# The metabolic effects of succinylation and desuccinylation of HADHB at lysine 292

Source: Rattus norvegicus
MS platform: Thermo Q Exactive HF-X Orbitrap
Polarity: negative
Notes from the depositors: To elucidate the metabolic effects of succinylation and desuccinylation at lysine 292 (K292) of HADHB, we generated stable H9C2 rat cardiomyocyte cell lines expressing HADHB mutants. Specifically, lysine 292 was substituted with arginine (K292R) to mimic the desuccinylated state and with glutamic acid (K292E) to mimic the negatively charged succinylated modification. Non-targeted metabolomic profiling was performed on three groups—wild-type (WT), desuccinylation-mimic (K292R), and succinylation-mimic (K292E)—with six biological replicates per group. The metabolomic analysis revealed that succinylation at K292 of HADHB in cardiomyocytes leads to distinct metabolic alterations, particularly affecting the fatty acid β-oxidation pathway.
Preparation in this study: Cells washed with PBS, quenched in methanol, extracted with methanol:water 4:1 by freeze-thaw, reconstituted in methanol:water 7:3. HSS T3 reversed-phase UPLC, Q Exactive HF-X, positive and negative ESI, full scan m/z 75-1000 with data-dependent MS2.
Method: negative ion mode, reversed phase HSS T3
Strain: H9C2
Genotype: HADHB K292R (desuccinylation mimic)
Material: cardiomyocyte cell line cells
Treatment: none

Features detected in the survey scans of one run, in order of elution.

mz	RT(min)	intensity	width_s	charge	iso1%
120.0744	2.24	4.6e6	5	-	-
121.0808	2.24	4.3e6	6	1	14
230.0954	2.24	2.2e6	7	-	-
497.1738	2.24	1.7e6	5	-	-
224.1079	2.24	1.1e6	4	-	-
147.0963	2.24	8.7e5	4	-	-
516.1891	2.24	8.6e5	4	-	-
507.9912	2.24	8.1e5	37	-	-
665.2854	2.24	7.8e5	5	-	-
119.0380	2.24	7.1e5	11	-	-
243.0833	2.24	7.0e5	9	-	-
164.1232	2.24	6.2e5	4	-	-
162.1074	2.24	6.0e5	3	-	-
110.0235	2.24	6.0e5	37	-	-
133.0497	2.24	6.0e5	13	-	-
305.0852	2.24	5.9e5	6	-	-
381.9897	2.24	5.7e5	7	-	-
126.0299	2.24	5.3e5	20	-	-
412.2027	2.26	5.5e6	4	1	29
386.0320	2.26	2.8e6	7	-	-
142.0649	2.26	2.3e6	6	-	-
146.0903	2.26	1.9e6	7	-	-
265.0654	2.26	1.3e6	7	-	-
438.2121	2.26	8.4e5	4	-	-
282.0465	2.26	8.2e5	8	-	-
121.0385	2.26	7.0e5	55	-	-
101.0193	2.26	6.8e5	13	-	-
312.0977	2.26	6.2e5	7	-	-
173.1175	2.26	5.4e5	6	-	-
323.0407	2.27	6.2e6	6	-	-
301.0581	2.27	4.4e6	5	1	14
429.1550	2.27	3.8e6	4	1	17
407.1736	2.27	2.9e6	4	-	-
492.1428	2.27	2.2e6	6	-	-
225.0635	2.27	1.8e6	7	-	-
554.1442	2.27	1.3e6	4	-	-
487.1123	2.27	1.2e6	3	-	-
438.9579	2.27	8.5e5	10	-	-
219.0761	2.27	8.3e5	6	-	-
276.8839	2.27	8.1e5	39	-	-
494.1401	2.27	7.8e5	7	-	-
252.9917	2.27	7.8e5	36	-	-
159.0920	2.27	7.6e5	4	-	-
443.9901	2.27	7.3e5	8	-	-
433.1796	2.27	6.4e5	4	-	-
440.9537	2.27	6.3e5	6	-	-
376.9573	2.27	5.8e5	4	-	-
227.1034	2.27	5.5e5	8	-	-
180.0410	2.27	5.4e5	16	-	-
380.9990	2.28	2.4e6	6	-	-
318.9984	2.28	2.0e6	5	-	-
320.9959	2.28	1.3e6	7	-	-
96.9771	2.28	1.1e6	12	-	-
382.9971	2.28	7.2e5	8	-	-
177.0399	2.28	6.6e5	49	-	-
378.9554	2.28	5.6e5	4	-	-
468.1266	2.28	5.2e5	5	-	-
217.0282	2.28	5.0e5	19	-	-
174.0219	2.29	1.7e6	10	-	-
367.0868	2.29	1.1e6	7	-	-
269.2113	2.29	9.1e5	63	-	-
343.0433	2.29	7.3e5	13	-	-
161.0808	2.29	6.5e5	7	-	-
149.0760	2.29	5.8e5	10	-	-
402.1224	2.29	5.8e5	4	-	-
169.0499	2.29	5.4e5	19	-	-
424.1025	2.31	1.1e6	7	-	-
170.9012	2.31	6.0e5	17	-	-
144.0444	2.31	5.1e5	6	-	-
229.1547	2.32	7.3e5	6	-	-
210.8413	2.33	5.8e5	35	-	-
504.9447	2.33	5.7e5	6	-	-
296.0082	2.34	3.2e6	6	-	-
408.0900	2.34	2.1e6	7	-	-
328.8034	2.34	7.7e5	16	-	-
238.0033	2.34	5.9e5	5	-	-
136.0989	2.34	5.2e5	25	-	-
234.0079	2.36	5.4e6	6	1	12
145.0495	2.36	4.8e6	21	1	10
317.9921	2.36	3.8e6	6	-	-
181.0053	2.36	3.5e6	6	-	-
174.0586	2.36	2.8e6	4	1	17
162.0546	2.36	2.0e6	6	-	-
259.9854	2.36	1.6e6	4	-	-
298.0057	2.36	1.5e6	4	-	-
421.0514	2.36	1.5e6	4	-	-
319.9885	2.36	1.4e6	5	-	-
183.0027	2.36	1.3e6	5	-	-
362.0390	2.36	1.3e6	7	-	-
375.9497	2.36	1.2e6	5	-	-
313.9492	2.36	9.9e5	4	-	-
377.9458	2.36	9.1e5	4	-	-
429.1340	2.36	9.0e5	4	-	-
315.9463	2.36	8.6e5	4	-	-
339.9906	2.36	8.5e5	5	-	-
337.9938	2.36	7.3e5	6	-	-
399.9932	2.36	6.9e5	6	-	-
96.9552	2.36	6.2e5	13	-	-
301.0095	2.36	5.9e5	11	-	-
419.0521	2.37	1.8e6	4	-	-
392.1199	2.37	1.4e6	21	-	-
182.0535	2.37	1.1e6	10	-	-
239.0090	2.37	9.0e5	10	-	-
128.0164	2.37	7.6e5	15	-	-
163.0391	2.37	7.2e5	10	-	-
319.0964	2.37	6.7e5	8	-	-
154.9190	2.37	5.7e5	16	-	-
252.9046	2.37	5.2e5	4	-	-
118.0578	2.38	1.2e6	14	-	-
199.0590	2.38	7.2e5	27	-	-
199.0185	2.38	6.2e5	20	-	-
552.6766	2.38	5.2e5	4	-	-
259.1304	2.39	5.0e6	12	1	15
414.5888	2.39	2.7e6	7	2	35
503.6920	2.39	2.0e6	5	-	-
204.0427	2.39	1.2e6	6	-	-
208.1009	2.39	6.0e5	5	-	-
342.5660	2.41	3.6e6	9	2	36
281.1119	2.41	1.1e6	8	-	-
364.5730	2.41	8.5e5	6	-	-
830.1817	2.41	7.0e5	7	-	-
253.0917	2.41	5.1e5	12	-	-
252.4899	2.42	4.8e6	43	-	-
129.0639	2.42	3.1e6	13	-	-
129.0396	2.42	8.8e5	10	-	-
297.2426	2.42	7.3e5	50	-	-
148.0428	2.42	6.3e5	19	-	-
255.2170	2.42	6.1e5	5	-	-
217.0640	2.43	4.0e6	7	-	-
899.3760	2.43	2.7e6	6	1	46
750.1343	2.43	1.7e6	7	-	-
921.3546	2.43	1.1e6	4	-	-
214.0327	2.43	6.5e5	4	-	-
607.0774	2.43	5.7e5	6	-	-
595.8897	2.43	5.1e5	6	-	-
363.5715	2.44	6.9e6	8	2	34
106.0398	2.44	3.9e6	3	-	-
109.0395	2.44	3.3e6	3	-	-
591.2477	2.44	1.5e6	5	-	-
97.0395	2.44	1.4e6	5	-	-
183.0771	2.44	1.0e6	7	-	-
460.1739	2.44	8.5e5	4	-	-
107.0239	2.44	8.5e5	9	-	-
151.0390	2.44	6.5e5	36	-	-
110.0348	2.44	6.4e5	15	-	-
127.0503	2.44	6.3e5	20	-	-
166.0503	2.44	5.9e5	135	-	-
128.6711	2.46	7.4e5	13	-	-
172.1416	2.46	7.2e5	16	-	-
129.4395	2.46	6.6e5	13	-	-
219.5624	2.47	5.3e6	7	2	22
440.1303	2.47	3.5e6	6	1	18
190.0531	2.47	3.4e6	9	1	23
462.1137	2.47	1.2e6	5	-	-
94.9798	2.47	5.1e5	6	-	-
507.1564	2.48	8.3e5	7	-	-
202.9958	2.49	2.6e6	8	-	-
142.0500	2.49	1.2e6	94	-	-
228.0411	2.49	9.3e5	5	-	-
227.0411	2.51	6.4e6	8	-	-
158.0810	2.51	2.3e6	12	-	-
168.0187	2.51	1.7e6	6	-	-
204.9928	2.51	1.4e6	8	-	-
282.9568	2.51	1.2e6	33	-	-
169.0163	2.51	1.2e6	8	-	-
150.9879	2.51	9.1e5	6	-	-
149.0088	2.52	2.1e6	8	-	-
236.9308	2.52	1.5e6	54	-	-
156.0659	2.52	7.4e5	21	-	-
170.9012	2.52	5.6e5	39	-	-
370.5808	2.53	2.6e6	10	2	32
535.0844	2.53	2.0e6	26	-	-
111.0439	2.53	6.8e5	42	-	-
293.1131	2.54	7.3e5	8	-	-
286.9438	2.54	5.5e5	13	-	-
213.0754	2.54	5.0e5	7	-	-
131.0705	2.56	3.3e6	18	-	-
127.0388	2.56	2.9e6	21	-	-
524.9290	2.56	1.6e6	37	-	-
258.9135	2.56	1.2e6	29	-	-
252.0877	2.56	9.4e5	6	-	-
83.0491	2.56	7.4e5	23	-	-
195.8101	2.56	7.3e5	23	-	-
141.0288	2.56	7.0e5	20	-	-
618.9217	2.56	6.5e5	20	-	-
252.9049	2.56	6.0e5	30	-	-
806.1298	2.56	5.8e5	7	-	-
784.1456	2.57	3.0e6	8	1	40
391.5709	2.57	2.8e6	6	2	34
96.9761	2.57	1.1e6	5	-	-
197.8075	2.57	9.5e5	22	-	-
294.8240	2.57	5.1e5	6	-	-
366.0799	2.58	7.6e5	4	-	-
452.1160	2.58	6.3e5	6	-	-
306.9723	2.58	5.8e5	7	-	-
129.0335	2.58	5.6e5	6	-	-
248.8631	2.58	5.4e5	11	-	-
272.9393	2.58	5.3e5	11	-	-
129.1480	2.58	5.2e5	7	-	-
209.9893	2.59	1.2e6	7	-	-
293.0618	2.59	9.5e5	7	-	-
331.0191	2.59	8.0e5	17	-	-
298.9304	2.59	7.4e5	46	-	-
144.0445	2.59	6.6e5	13	-	-
154.9191	2.59	5.2e5	41	-	-
364.9591	2.59	5.0e5	11	-	-
211.0583	2.61	6.8e6	16	-	-
101.0597	2.61	6.2e6	10	-	-
249.0139	2.61	1.8e6	9	-	-
189.0108	2.61	1.4e6	9	-	-
85.0649	2.61	1.2e6	11	-	-
85.0283	2.61	1.2e6	25	-	-
309.4585	2.61	6.1e5	17	-	-
155.0337	2.61	6.0e5	14	-	-
187.0139	2.62	4.9e6	8	-	-
106.0398	2.62	4.2e6	3	-	-
382.5501	2.62	4.1e6	25	-	-
92.0242	2.62	1.1e6	26	-	-
91.0288	2.62	9.3e5	8	-	-
272.4413	2.62	7.4e5	38	-	-
126.0297	2.62	5.7e5	17	-	-
390.5618	2.63	3.9e6	8	2	36
153.0221	2.63	1.2e6	6	-	-
387.0268	2.63	1.1e6	50	-	-
163.0759	2.63	5.3e5	9	-	-
505.9447	2.63	5.1e5	4	-	-
234.9757	2.63	5.0e5	11	-	-
426.1447	2.64	1.4e6	5	-	-
280.9782	2.64	1.2e6	59	-	-
169.0497	2.64	5.8e5	23	-	-
328.0585	2.64	5.8e5	44	-	-
544.8862	2.64	5.7e5	18	-	-
224.0233	2.64	5.5e5	18	-	-
297.4430	2.66	3.1e6	64	-	-
305.0223	2.66	2.6e6	65	-	-
434.1310	2.66	2.4e6	9	1	21
260.9761	2.66	2.1e6	60	-	-
394.0586	2.66	1.9e6	5	-	-
383.0515	2.66	1.4e6	14	2	43
203.0916	2.66	8.3e5	10	-	-
152.0014	2.66	6.8e5	36	-	-
330.8004	2.66	6.4e5	20	-	-
241.4781	2.66	5.8e5	7	-	-
577.2783	2.66	5.6e5	7	-	-
124.0394	2.67	1.3e6	84	-	-
273.0547	2.67	1.1e6	7	-	-
782.1328	2.67	1.0e6	9	-	-
309.0317	2.67	9.5e5	5	-	-
107.0352	2.67	7.0e5	10	-	-
386.1131	2.67	6.8e5	10	-	-
359.0775	2.67	6.3e5	6	-	-
106.0397	2.68	3.6e6	5	-	-
261.9611	2.68	7.5e5	53	-	-
110.0352	2.68	7.2e5	4	-	-
154.8799	2.68	5.3e5	22	-	-
535.8716	2.69	7.1e5	47	-	-
385.1532	2.71	1.3e6	8	-	-
535.5853	2.71	9.9e5	24	-	-
485.1666	2.71	6.3e5	5	-	-
148.9790	2.71	5.1e5	85	-	-
482.9600	2.72	1.5e6	48	-	-
188.0922	2.73	1.5e6	8	-	-
219.1072	2.73	8.5e5	6	-	-
327.9346	2.73	5.4e5	5	-	-
138.0553	2.74	1.6e6	8	-	-
171.0116	2.74	9.7e5	7	-	-
793.2993	2.74	7.2e5	8	-	-
771.3155	2.76	3.2e6	7	1	46
110.0236	2.76	7.8e5	25	-	-
385.6574	2.76	6.5e5	5	-	-
422.1059	2.77	6.1e5	11	-	-
316.4203	2.78	5.8e5	7	-	-
256.9340	2.78	5.3e5	53	-	-
362.9807	2.79	6.0e5	47	-	-
200.9720	2.79	5.6e5	41	-	-
273.1275	2.81	9.0e5	5	-	-
329.1228	2.81	6.4e5	7	-	-
153.0547	2.81	5.3e5	29	-	-
271.9394	2.82	3.4e6	44	-	-
252.1006	2.82	1.7e6	5	-	-
536.0848	2.82	5.1e5	4	-	-
196.0102	2.83	1.3e6	5	-	-
399.5679	2.83	1.2e6	5	-	-
504.9442	2.83	1.0e6	35	-	-
361.1624	2.83	7.9e5	5	-	-
385.2070	2.83	6.5e5	5	-	-
240.9768	2.84	2.7e6	46	-	-
218.1029	2.84	1.9e6	14	-	-
122.0237	2.84	1.0e6	83	-	-
422.1588	2.84	8.0e5	10	-	-
404.1488	2.86	4.1e6	14	1	22
113.0595	2.86	1.6e6	13	-	-
454.5719	2.86	7.8e5	20	-	-
199.0714	2.86	5.3e5	8	-	-
157.0499	2.87	5.3e6	9	1	9
201.0763	2.87	1.2e6	13	-	-
243.1707	2.87	1.2e6	5	-	-
119.9459	2.87	1.1e6	87	-	-
426.1301	2.87	6.5e5	13	-	-
224.0232	2.87	5.1e5	38	-	-
404.0557	2.88	1.2e6	14	2	51
705.4037	2.88	5.8e5	5	-	-
257.2386	2.89	5.3e5	42	-	-
352.1305	2.91	8.6e5	8	-	-
257.0676	2.91	5.6e5	4	-	-
183.0277	2.91	5.0e5	17	-	-
403.5545	2.92	4.6e6	26	1	13
370.5810	2.92	2.7e6	8	2	30
742.1699	2.92	2.1e6	7	1	38
188.0382	2.92	9.5e5	7	-	-
203.0917	2.92	8.2e5	12	-	-
158.9379	2.92	5.1e5	53	-	-
127.0005	2.95	5.0e5	19	-	-
271.4449	2.96	5.2e5	12	-	-
159.0649	2.97	5.5e6	11	1	8
260.0958	2.97	3.3e6	6	1	16
179.0551	2.97	3.1e6	322	-	-
182.1182	2.97	7.2e5	6	-	-
199.0186	2.97	6.2e5	68	-	-
316.4208	2.97	5.3e5	24	-	-
226.1073	2.97	5.1e5	3	-	-
282.0781	2.98	7.4e5	6	-	-
174.9459	2.99	5.3e5	31	-	-
429.2344	3.01	1.5e6	7	-	-
109.0285	3.01	1.3e6	8	-	-
405.1901	3.01	1.3e6	6	-	-
297.9448	3.01	6.5e5	47	-	-
181.0088	3.01	5.1e5	73	-	-
290.1165	3.02	9.3e5	5	-	-
784.1443	3.02	8.7e5	16	-	-
96.9624	3.02	6.8e5	5	-	-
314.9787	3.02	5.5e5	52	-	-
364.9594	3.02	5.2e5	36	-	-
141.0549	3.03	1.2e6	29	-	-
520.1971	3.03	6.0e5	4	-	-
145.0861	3.05	3.7e6	14	1	9
252.0877	3.05	1.3e6	6	-	-
510.6752	3.06	6.1e5	5	-	-
282.9662	3.06	5.8e5	5	-	-
570.2774	3.06	5.7e5	4	-	-
491.6887	3.07	2.4e6	5	2	52
984.3852	3.07	1.5e6	5	1	58
510.1800	3.07	6.7e5	6	-	-
278.9938	3.08	1.8e6	8	-	-
136.0394	3.08	7.5e5	11	-	-
108.0443	3.08	7.3e5	15	-	-
162.8926	3.08	6.1e5	93	-	-
225.0073	3.10	3.6e6	11	-	-
163.0391	3.10	1.0e6	10	-	-
218.0580	3.10	7.3e5	8	-	-
167.0342	3.10	5.2e5	14	-	-
612.2733	3.11	3.4e6	7	2	62
455.2072	3.11	6.8e5	6	-	-
226.0065	3.11	6.0e5	10	-	-
141.0288	3.11	5.9e5	19	-	-
158.1258	3.11	5.1e5	57	-	-
387.1097	3.12	7.2e5	7	-	-
169.0493	3.12	6.1e5	20	-	-
244.0747	3.12	5.1e5	5	-	-
203.0916	3.13	7.8e5	13	-	-
131.0157	3.13	5.1e5	5	-	-
126.0301	3.13	5.0e5	8	-	-
99.0440	3.16	1.9e6	8	-	-
449.2147	3.16	1.5e6	6	1	24
158.0810	3.17	2.0e6	18	-	-
208.9299	3.17	1.2e6	98	-	-
313.0732	3.17	8.6e5	8	-	-
351.0269	3.17	8.3e5	6	-	-
236.0952	3.17	7.0e5	5	-	-
160.8917	3.17	5.1e5	26	-	-
473.2590	3.18	1.9e6	6	-	-
289.0272	3.18	1.3e6	8	-	-
79.9562	3.18	6.0e5	5	-	-
83.0242	3.20	4.1e6	5	-	-
97.0396	3.20	7.7e5	7	-	-
121.0383	3.20	5.8e5	44	-	-
125.0597	3.20	5.6e5	16	-	-
215.0916	3.21	8.6e5	39	-	-
490.1844	3.21	6.7e5	11	-	-
208.9825	3.21	6.3e5	78	-	-
277.1551	3.21	6.0e5	5	-	-
149.0236	3.25	1.2e6	11	-	-
479.1955	3.26	3.4e6	6	1	26
333.1114	3.26	1.6e6	7	-	-
438.6669	3.27	3.8e6	7	2	46
501.1777	3.27	8.2e5	5	-	-
878.3378	3.27	6.7e5	7	-	-
534.2108	3.27	6.0e5	6	-	-
118.0398	3.28	3.0e6	5	-	-
184.8854	3.28	1.0e6	59	-	-
535.0867	3.28	5.8e5	9	-	-
192.0658	3.30	2.6e6	11	-	-
517.2859	3.30	2.1e6	6	1	28
493.2398	3.30	1.4e6	5	-	-
96.9757	3.30	1.1e6	63	-	-
96.9768	3.30	1.0e6	5	-	-
85.0649	3.30	8.0e5	8	-	-
289.0399	3.30	6.3e5	6	-	-
313.0821	3.30	6.0e5	6	-	-
495.2396	3.30	5.9e5	4	-	-
